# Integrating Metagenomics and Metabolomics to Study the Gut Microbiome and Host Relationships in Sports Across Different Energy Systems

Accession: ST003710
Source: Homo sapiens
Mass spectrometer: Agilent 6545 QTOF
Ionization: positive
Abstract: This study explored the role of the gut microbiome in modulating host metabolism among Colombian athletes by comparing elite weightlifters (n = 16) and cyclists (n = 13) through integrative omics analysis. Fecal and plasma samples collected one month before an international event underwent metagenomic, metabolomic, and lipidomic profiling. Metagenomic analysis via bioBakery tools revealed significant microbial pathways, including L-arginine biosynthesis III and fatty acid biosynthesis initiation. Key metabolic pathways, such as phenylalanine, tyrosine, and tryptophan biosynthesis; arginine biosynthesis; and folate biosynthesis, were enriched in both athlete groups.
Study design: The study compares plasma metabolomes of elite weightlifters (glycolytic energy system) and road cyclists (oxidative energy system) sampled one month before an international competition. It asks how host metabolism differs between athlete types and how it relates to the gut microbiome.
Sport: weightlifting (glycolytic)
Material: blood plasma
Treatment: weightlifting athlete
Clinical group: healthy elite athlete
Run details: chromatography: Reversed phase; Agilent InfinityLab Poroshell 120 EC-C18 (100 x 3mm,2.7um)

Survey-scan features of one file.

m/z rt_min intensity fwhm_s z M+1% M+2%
509.719 19.45 4.5e3 31 1 26 16
73.962 19.45 3.6e3 73 - - -
74.953 19.45 3.2e3 9 - - -
105.954 19.45 2.9e3 75 - - -
55.942 19.45 2.0e3 62 - - -
73.969 19.45 2.0e3 73 - - -
218.867 19.47 6.0e3 25 1 21 -
177.864 19.47 4.6e3 56 - - -
73.954 19.47 3.9e3 79 - - -
86.937 19.47 3.6e3 29 - - -
195.875 19.47 2.1e3 18 - - -
364.791 19.47 1.4e3 9 - - -
170.915 19.47 1.2e3 13 - - -
206.888 19.47 1.2e3 28 - - -
56.943 19.48 5.1e3 39 - - -
115.943 19.48 4.4e3 33 - - -
170.866 19.48 1.7e3 11 - - -
111.968 19.48 1.4e3 18 - - -
172.862 19.50 7.8e3 33 - - -
118.943 19.50 4.9e3 38 - - -
144.867 19.50 2.6e3 25 - - -
188.877 19.50 2.1e3 24 - - -
180.887 19.50 1.9e3 40 - - -
236.877 19.50 1.6e3 34 - - -
121.064 19.50 1.4e3 5 - - -
189.864 19.50 1.2e3 13 - - -
161.870 19.52 6.6e3 26 - - -
206.917 19.52 3.2e3 53 - - -
105.945 19.52 2.8e3 55 - - -
244.867 19.52 2.3e3 18 - - -
178.922 19.52 2.2e3 11 - - -
177.884 19.52 1.8e3 26 - - -
97.969 19.52 1.6e3 33 - - -
105.963 19.52 1.4e3 75 - - -
106.953 19.52 1.4e3 27 - - -
284.808 19.52 1.3e3 17 - - -
97.953 19.53 8.9e3 38 - - -
162.877 19.53 4.4e3 38 - - -
91.955 19.53 3.8e3 51 - - -
79.942 19.53 2.8e3 33 - - -
91.948 19.53 2.6e3 18 - - -
480.765 19.53 2.2e3 28 1 42 -
131.974 19.53 1.7e3 11 - - -
202.872 19.53 1.6e3 21 - - -
83.940 19.53 1.5e3 26 - - -
100.948 19.55 5.5e3 41 - - -
97.932 19.55 3.1e3 7 - - -
87.944 19.55 2.5e3 57 - - -
143.859 19.55 2.2e3 34 - - -
87.935 19.55 1.8e3 29 - - -
74.944 19.55 1.7e3 28 - - -
190.899 19.55 1.3e3 32 - - -
106.962 19.55 1.2e3 65 - - -
70.950 19.57 1.5e3 20 - - -
247.864 19.57 1.4e3 10 - - -
216.872 19.57 1.2e3 35 - - -
197.890 19.58 2.3e3 11 - - -
90.903 19.58 2.2e3 10 - - -
207.875 19.58 1.4e3 22 - - -
62.930 19.58 1.2e3 11 - - -
201.865 19.60 1.2e3 44 - - -
103.940 19.62 2.3e3 56 - - -
208.882 19.63 4.1e3 31 - - -
101.949 19.63 1.8e3 24 - - -
70.958 19.65 1.8e3 45 - - -
230.890 19.73 1.4e3 17 - - -
67.998 19.80 1.4e3 8 - - -
100.947 19.81 2.5e3 12 - - -
81.946 19.81 1.9e3 8 - - -
75.974 19.85 1.6e3 10 - - -
99.967 19.86 6.1e3 31 - - -
99.976 19.91 2.5e3 26 - - -
91.948 19.93 1.4e3 7 - - -
101.949 19.98 1.4e3 17 - - -
170.914 19.98 1.4e3 36 - - -
55.943 20.00 1.4e3 45 - - -
87.936 20.01 1.2e3 8 - - -
136.909 20.03 1.2e3 35 - - -
90.957 20.09 2.8e3 58 - - -
79.006 20.11 1.2e3 44 - - -
58.998 20.18 1.2e3 11 - - -
100.932 20.26 1.9e3 8 - - -
79.006 20.31 1.4e3 13 - - -
72.946 20.46 5.8e3 27 - - -
107.950 20.46 1.5e3 21 - - -
96.961 20.46 1.5e3 5 - - -
105.945 20.47 1.3e3 25 - - -
98.984 20.52 1.4e3 32 - - -
100.944 20.54 1.3e3 10 - - -
178.921 20.64 1.2e3 7 - - -
105.945 20.80 1.4e3 27 - - -
100.949 20.87 1.6e3 13 - - -
222.113 20.99 1.7e3 25 - - -
102.013 21.02 1.3e3 5 - - -
156.975 21.05 1.4e3 23 - - -
117.935 21.20 2.3e3 12 - - -
122.054 21.36 1.5e3 21 - - -
77.039 21.60 1.4e3 17 - - -
102.013 21.61 1.5e3 10 - - -
114.948 21.93 1.3e3 4 - - -
